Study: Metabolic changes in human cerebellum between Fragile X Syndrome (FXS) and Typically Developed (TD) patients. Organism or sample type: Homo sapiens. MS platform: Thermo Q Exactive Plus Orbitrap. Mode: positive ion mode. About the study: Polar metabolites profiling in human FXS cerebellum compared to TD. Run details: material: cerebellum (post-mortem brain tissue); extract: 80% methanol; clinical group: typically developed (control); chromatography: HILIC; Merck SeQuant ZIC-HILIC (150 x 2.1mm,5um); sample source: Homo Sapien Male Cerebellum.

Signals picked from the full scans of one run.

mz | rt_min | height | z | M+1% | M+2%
128.144 | 0.08 | 1.4e5 | - | - | -
126.128 | 0.10 | 1.6e5 | - | - | -
187.108 | 0.10 | 2.4e4 | - | - | -
200.201 | 0.15 | 3.2e4 | - | - | -
496.420 | 0.15 | 1.7e4 | - | - | -
163.123 | 0.20 | 2.0e4 | - | - | -
377.229 | 0.20 | 1.8e4 | - | - | -
225.123 | 0.22 | 2.1e4 | - | - | -
275.258 | 0.22 | 1.6e4 | - | - | -
876.800 | 0.25 | 2.1e4 | - | - | -
561.571 | 0.25 | 1.8e4 | - | - | -
155.107 | 0.27 | 2.4e4 | - | - | -
157.984 | 0.27 | 1.8e4 | - | - | -
212.105 | 0.30 | 3.8e4 | - | - | -
388.254 | 0.30 | 2.3e4 | - | - | -
193.122 | 0.30 | 2.1e4 | - | - | -
294.206 | 0.30 | 2.0e4 | - | - | -
611.185 | 0.32 | 2.3e4 | - | - | -
138.066 | 0.32 | 1.8e4 | - | - | -
294.227 | 0.35 | 2.7e4 | - | - | -
577.468 | 0.35 | 2.1e4 | - | - | -
139.126 | 0.37 | 1.7e4 | - | - | -
214.253 | 0.37 | 1.6e4 | - | - | -
697.653 | 0.40 | 3.2e4 | - | - | -
578.416 | 0.40 | 2.7e4 | - | - | -
241.180 | 0.40 | 2.6e4 | - | - | -
213.123 | 0.40 | 2.6e4 | - | - | -
122.077 | 0.40 | 2.3e4 | - | - | -
176.092 | 0.40 | 2.2e4 | - | - | -
182.009 | 0.40 | 2.0e4 | - | - | -
87.056 | 0.40 | 1.8e4 | - | - | -
227.175 | 0.42 | 2.5e4 | - | - | -
129.066 | 0.42 | 2.3e4 | - | - | -
113.111 | 0.44 | 3.4e4 | - | - | -
230.175 | 0.44 | 2.6e4 | - | - | -
115.954 | 0.44 | 2.5e4 | - | - | -
225.135 | 0.44 | 2.2e4 | - | - | -
107.061 | 0.44 | 2.1e4 | - | - | -
209.154 | 0.44 | 2.0e4 | - | - | -
131.997 | 0.44 | 1.9e4 | - | - | -
